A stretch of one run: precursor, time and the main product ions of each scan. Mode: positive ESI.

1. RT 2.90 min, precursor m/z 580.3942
100.083[1],152.049[4],210.132[24],211.135[4],224.148[100],225.151[13],226.155[1],322.195[2],410.235[1],580.390[2]

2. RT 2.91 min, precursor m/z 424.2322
120.075[16],320.248[15],356.227[100],357.230[23],358.225[28],370.243[34],371.247[8],372.240[9],388.254[6],392.205[10]

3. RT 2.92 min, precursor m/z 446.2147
356.245[1],374.259[64],375.262[15],376.267[2],410.237[100],411.240[24],412.235[30],413.237[3]

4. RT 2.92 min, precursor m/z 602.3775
224.148[6],248.111[17],262.128[6],362.186[44],363.191[8],376.204[13],377.207[3],489.289[16],490.293[6],602.377[100]

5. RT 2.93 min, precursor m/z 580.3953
152.048[4],182.101[1],210.131[32],211.133[4],212.113[2],224.148[100],225.152[16],226.126[2],322.191[2],410.234[3]

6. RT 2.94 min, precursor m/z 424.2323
120.075[18],320.248[18],356.226[100],357.230[22],358.224[27],370.243[34],371.246[8],372.240[9],388.254[6],392.204[10]

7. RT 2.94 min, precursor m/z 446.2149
371.247[1],374.258[69],375.262[16],376.262[1],410.237[100],411.240[18],412.234[30],413.238[5]

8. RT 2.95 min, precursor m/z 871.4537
374.261[9],375.262[2],410.237[100],411.240[24],412.234[31],413.237[7],446.215[22],447.217[5],448.212[10],449.214[3]

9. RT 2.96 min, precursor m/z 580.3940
152.048[3],168.078[2],181.089[2],182.098[2],210.131[34],211.134[5],224.148[100],225.150[17],226.125[3],322.192[3]

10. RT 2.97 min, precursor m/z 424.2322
120.075[15],320.247[15],356.226[100],357.229[23],358.224[28],370.243[34],371.245[8],372.241[9],388.254[6],392.205[9]

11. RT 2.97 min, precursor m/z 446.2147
374.258[63],375.263[13],376.268[2],410.237[100],411.241[22],412.235[28],413.239[5]

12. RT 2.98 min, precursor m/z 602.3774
224.148[5],248.112[19],262.127[9],362.186[45],363.191[10],376.201[19],377.208[3],489.291[16],490.292[5],602.377[100]

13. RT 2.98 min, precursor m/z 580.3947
98.030[2],152.049[3],167.072[2],210.132[34],211.134[4],224.147[100],225.150[17],226.129[4],322.189[2],410.238[3]

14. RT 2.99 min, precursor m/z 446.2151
374.259[57],375.261[11],376.263[1],394.188[2],410.237[100],411.239[23],412.234[27],413.239[3]

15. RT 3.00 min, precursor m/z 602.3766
224.149[4],248.110[15],262.129[7],362.186[48],363.188[7],376.203[18],377.203[5],489.289[17],490.297[3],602.377[100]

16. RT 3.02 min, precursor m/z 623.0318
331.944[12],393.963[21],413.970[12],415.967[13],455.983[18],475.990[20],477.985[34],540.004[90],558.015[28],623.032[100]

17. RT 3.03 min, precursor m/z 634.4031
156.079[26],238.128[19],310.188[58],311.191[11],376.202[10],395.245[33],489.292[9],521.317[9],632.390[100],634.404[87]

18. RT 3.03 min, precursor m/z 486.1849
131.024[8],158.039[5],160.053[7],204.083[100],205.086[14],230.103[10],286.132[22],287.129[5],308.116[22],486.183[63]

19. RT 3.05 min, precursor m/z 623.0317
331.943[12],393.964[24],413.971[14],415.966[13],455.983[19],475.990[22],477.985[38],540.004[94],558.015[31],623.032[100]

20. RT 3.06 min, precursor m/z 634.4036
156.079[29],238.128[13],262.127[10],310.188[43],376.201[14],395.243[27],489.286[10],602.378[10],632.388[83],634.403[100]

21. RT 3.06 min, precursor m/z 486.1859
131.026[19],156.080[13],160.053[13],187.064[8],202.068[10],204.084[100],205.085[14],286.132[30],308.116[29],486.185[63]

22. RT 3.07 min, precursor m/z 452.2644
102.063[78],120.075[62],384.260[34],385.265[10],395.193[15],396.186[19],416.286[100],417.287[25],418.285[36],432.165[39]

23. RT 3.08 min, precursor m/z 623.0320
331.943[11],393.963[20],413.971[13],415.966[12],455.982[18],475.990[19],477.985[33],540.004[90],558.015[30],623.032[100]

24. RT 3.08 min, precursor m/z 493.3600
113.032[100],114.035[6],236.186[12],254.197[29],316.215[9],334.229[13],350.261[7],363.292[9],381.304[28],382.306[9]

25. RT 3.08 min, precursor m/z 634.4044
156.079[10],248.111[11],262.128[10],310.188[17],362.187[12],376.203[10],489.291[10],602.381[10],632.390[28],634.404[100]

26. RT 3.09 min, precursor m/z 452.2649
102.062[85],120.076[29],384.258[21],385.256[9],396.192[9],398.276[11],416.286[100],417.290[34],418.284[19],432.166[14]

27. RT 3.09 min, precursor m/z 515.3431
276.180[5],277.184[1],370.230[1],388.239[100],389.242[25],390.247[2],515.342[43]

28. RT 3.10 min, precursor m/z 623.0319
331.944[13],393.963[23],413.971[14],415.967[12],455.983[18],475.990[21],477.986[35],540.004[94],558.015[30],623.032[100]

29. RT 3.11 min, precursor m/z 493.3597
100.084[8],113.032[100],114.035[7],236.186[13],254.197[31],316.216[13],334.227[13],350.261[6],381.303[33],382.307[8]

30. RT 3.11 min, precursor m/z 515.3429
276.180[5],370.226[1],388.238[100],389.242[26],390.245[2],402.254[1],515.343[40]

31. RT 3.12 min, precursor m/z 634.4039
156.079[19],238.128[17],248.111[12],310.189[41],362.186[14],394.213[10],395.245[27],602.381[9],632.388[78],634.404[100]

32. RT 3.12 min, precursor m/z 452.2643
102.062[59],120.075[30],384.259[20],394.183[10],395.194[15],396.190[25],416.285[100],417.289[24],418.286[28],432.166[31]

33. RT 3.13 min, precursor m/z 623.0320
331.944[11],393.963[22],413.970[14],415.966[13],455.983[18],475.990[23],477.986[37],540.004[96],558.015[31],623.032[100]

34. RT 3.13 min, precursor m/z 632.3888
156.080[28],224.148[7],238.128[20],248.110[5],310.188[52],311.192[9],362.184[6],395.245[33],396.248[7],632.388[100]

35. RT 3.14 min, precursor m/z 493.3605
100.083[6],113.032[100],114.036[11],236.185[11],254.196[22],316.217[11],334.227[15],350.259[5],381.304[29],382.306[9]

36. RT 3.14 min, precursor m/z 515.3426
276.182[5],277.182[1],388.173[1],388.238[100],389.242[24],390.244[4],401.270[1],402.256[2],515.342[38]

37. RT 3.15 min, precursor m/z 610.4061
83.017[3],156.079[47],157.082[4],210.131[5],224.148[15],238.128[100],239.131[15],242.196[12],341.198[16],355.250[9]

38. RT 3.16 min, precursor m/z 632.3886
126.026[3],156.079[34],238.128[22],239.132[3],310.188[59],311.192[10],395.245[35],396.248[8],462.253[3],632.388[100]

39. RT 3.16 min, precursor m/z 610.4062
156.079[47],157.083[4],224.148[7],238.128[100],239.132[15],242.196[13],270.192[3],341.197[15],342.200[3],355.250[10]

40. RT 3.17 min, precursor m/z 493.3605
100.083[7],113.032[100],114.035[8],236.186[12],254.197[25],316.215[11],334.226[10],350.258[6],381.301[29],382.309[9]

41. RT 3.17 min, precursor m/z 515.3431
276.181[5],388.238[100],389.241[24],390.243[5],402.251[1],515.342[39]

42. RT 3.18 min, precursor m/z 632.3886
156.079[33],157.083[3],238.128[21],239.131[3],260.112[3],310.188[57],311.191[10],395.245[35],396.248[8],632.388[100]

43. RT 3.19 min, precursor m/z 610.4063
156.079[52],157.082[5],224.148[3],238.128[100],239.131[15],242.196[14],270.193[3],341.197[15],342.200[3],355.250[9]

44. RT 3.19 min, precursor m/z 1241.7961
238.128[1],395.245[3],632.388[100],633.392[35],634.397[10],635.402[1]

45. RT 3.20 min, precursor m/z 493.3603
113.032[100],114.035[10],236.187[12],254.196[34],316.216[13],334.227[11],335.296[8],350.262[8],381.303[34],382.307[7]

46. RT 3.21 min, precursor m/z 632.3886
126.026[3],156.079[35],157.082[4],238.128[22],310.188[62],311.191[11],395.245[36],396.248[9],462.254[4],632.388[100]

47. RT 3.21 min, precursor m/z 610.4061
83.017[3],156.079[50],157.083[4],224.147[4],238.128[100],239.132[15],242.196[13],341.197[15],342.202[3],355.250[9]

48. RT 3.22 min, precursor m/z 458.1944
120.075[24],354.210[45],368.228[16],390.189[100],391.192[24],392.187[56],404.205[32],406.203[20],426.166[17],428.164[16]

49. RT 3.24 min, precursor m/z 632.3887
156.079[37],238.128[23],239.132[4],260.111[3],310.188[64],311.192[10],395.244[37],396.248[8],462.252[4],632.388[100]

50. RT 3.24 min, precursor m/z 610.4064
72.047[3],156.079[48],157.083[4],238.128[100],239.131[15],242.197[13],270.192[3],341.197[16],342.201[3],355.251[10]

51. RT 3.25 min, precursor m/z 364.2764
107.057[8],135.056[13],138.103[27],148.089[7],163.126[7],166.101[81],167.104[9],184.113[100],185.116[9],364.275[12]

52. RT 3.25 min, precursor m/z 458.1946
120.076[26],354.211[50],368.226[16],390.189[100],391.192[27],392.186[59],404.205[38],406.203[18],426.167[18],428.165[16]

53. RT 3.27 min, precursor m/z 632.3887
156.079[31],157.083[3],238.128[22],239.131[3],310.188[57],311.192[10],395.244[36],396.248[8],462.253[3],632.388[100]

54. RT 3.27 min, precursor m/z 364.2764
107.057[10],135.056[13],138.103[29],148.089[7],163.126[5],166.101[87],167.105[9],184.113[100],185.117[9],364.276[10]

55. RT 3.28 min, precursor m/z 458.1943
120.075[24],354.211[43],368.227[13],390.189[100],391.191[22],392.186[51],404.205[31],406.203[17],426.166[15],428.163[19]

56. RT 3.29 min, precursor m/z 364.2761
107.057[9],135.056[14],138.103[30],148.089[7],163.126[6],166.101[90],167.104[7],184.113[100],185.116[10],364.276[10]

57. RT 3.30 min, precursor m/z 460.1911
120.075[34],354.210[51],356.209[15],390.189[100],391.192[23],392.187[64],404.205[36],406.203[20],426.167[14],428.163[17]

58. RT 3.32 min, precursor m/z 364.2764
107.057[13],135.056[17],138.103[29],148.088[7],163.126[5],166.101[87],167.105[8],184.113[100],185.116[7],364.276[11]

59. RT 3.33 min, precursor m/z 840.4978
156.079[44],213.142[23],270.194[33],359.133[26],386.259[18],397.299[100],398.302[31],444.190[66],571.295[41],840.497[22]

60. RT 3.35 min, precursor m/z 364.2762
107.058[8],135.056[14],138.103[26],148.088[6],163.126[5],166.101[87],167.105[7],184.113[100],185.117[9],364.276[10]

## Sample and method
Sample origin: Moorena bouillonii
MS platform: impact HD
Run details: material: cyanobacterial biomass; latitude and longitude as deposited: 10.57 N, 72.63 E; shrimp association: shrimp; extract: dichloromethane-methanol (2:1); setting: Lakshadweep Islands
Title: Moorena bouillonii extracts
